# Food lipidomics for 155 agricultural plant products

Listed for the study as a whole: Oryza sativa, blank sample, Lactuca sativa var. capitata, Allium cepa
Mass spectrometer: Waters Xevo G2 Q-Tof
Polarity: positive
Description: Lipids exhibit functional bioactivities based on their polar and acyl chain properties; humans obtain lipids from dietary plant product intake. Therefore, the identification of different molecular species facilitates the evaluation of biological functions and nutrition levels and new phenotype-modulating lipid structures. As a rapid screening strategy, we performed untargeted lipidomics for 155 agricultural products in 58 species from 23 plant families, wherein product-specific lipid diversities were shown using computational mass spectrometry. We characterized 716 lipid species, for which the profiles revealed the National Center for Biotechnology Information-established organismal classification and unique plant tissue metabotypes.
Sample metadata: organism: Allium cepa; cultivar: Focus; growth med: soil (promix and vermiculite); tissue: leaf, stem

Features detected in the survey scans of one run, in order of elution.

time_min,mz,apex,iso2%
9.63,948.903,4.0e2,-
9.64,758.577,6.8e2,-
9.64,111.091,3.5e2,-
9.64,764.783,9.0e2,-
9.65,871.569,1.3e3,-
9.65,338.340,5.5e2,-
9.65,537.442,5.3e2,-
9.65,279.161,4.2e2,-
9.66,768.734,1.1e3,-
9.66,1009.892,4.4e2,-
9.66,948.887,4.0e2,-
9.66,688.487,2.7e2,-
9.67,860.814,1.2e3,-
9.67,1048.929,8.7e2,-
9.67,881.834,4.1e2,-
9.67,844.798,3.1e2,-
9.67,715.506,3.1e2,-
9.67,769.764,2.9e2,-
9.68,758.549,4.9e2,-
9.68,947.680,4.0e2,-
9.68,171.150,4.7e2,-
9.68,893.549,4.3e2,-
9.68,908.815,3.9e2,-
9.68,1026.836,3.6e2,-
9.68,901.833,2.9e2,-
9.68,845.783,2.7e2,-
9.69,747.609,1.1e3,-
9.69,241.205,6.8e2,-
9.69,908.833,6.1e2,-
9.69,1136.965,2.8e2,-
9.70,149.024,1.0e3,-
9.70,872.570,7.6e2,-
9.70,948.665,6.9e2,-
9.70,861.820,4.1e2,-
9.70,1110.714,4.1e2,-
9.71,1111.745,6.8e2,26
9.71,947.697,6.5e2,-
9.71,690.496,6.1e2,-
9.71,1047.877,3.2e2,-
9.71,575.492,2.6e2,-
9.71,149.932,1.2e3,-
9.71,1063.920,9.4e2,-
9.71,900.831,8.2e2,-
9.71,894.538,6.8e2,-
9.71,906.870,6.5e2,-
9.71,1046.902,5.3e2,-
9.71,689.489,2.8e2,-
9.72,1023.888,9.6e2,-
9.72,1110.778,4.1e2,-
9.72,784.574,3.1e2,-
9.72,1023.869,1.2e3,-
9.72,1109.753,4.7e2,-
9.73,758.567,7.4e2,-
9.73,861.802,3.7e2,-
9.73,892.523,3.2e2,-
9.73,167.032,5.8e2,-
9.73,714.512,4.9e2,-
9.74,759.559,3.1e2,-
9.74,906.837,7.1e2,-
9.74,338.350,5.0e2,-
9.74,1024.909,3.6e2,-
9.75,982.883,1.4e3,24
9.75,1062.909,1.2e3,-
9.75,768.746,1.1e3,-
9.75,860.793,7.2e2,-
9.75,279.161,5.5e2,-
9.75,1110.740,5.1e2,-
9.75,575.505,2.8e2,-
9.75,872.616,3.2e2,-
9.75,621.638,4.8e2,-
9.75,111.092,4.7e2,-
9.75,900.844,2.9e2,-
9.76,391.283,1.5e3,-
9.76,871.571,1.5e3,-
9.76,713.501,3.9e2,-
9.77,768.755,7.7e2,-
9.77,536.438,7.0e2,-
9.77,907.840,4.2e2,-
9.77,894.561,4.0e2,-
9.77,279.155,3.5e2,-
9.77,906.848,6.5e2,-
9.77,338.336,3.9e2,-
9.77,846.802,3.5e2,-
9.77,575.498,3.2e2,-
9.77,207.163,2.9e2,-
9.78,759.580,3.2e2,-
9.78,170.126,8.3e2,-
9.78,691.514,6.0e2,-
9.78,199.174,2.6e2,-
9.79,1022.873,9.6e2,-
9.79,872.574,8.0e2,-
9.79,638.678,1.1e3,-
9.79,427.381,3.3e2,-
9.79,984.891,2.9e2,-
9.79,782.562,7.0e2,-
9.79,893.554,5.0e2,-
9.79,932.841,3.4e2,-
9.80,171.147,7.3e2,-
9.80,970.888,4.8e2,-
9.80,167.028,4.6e2,-
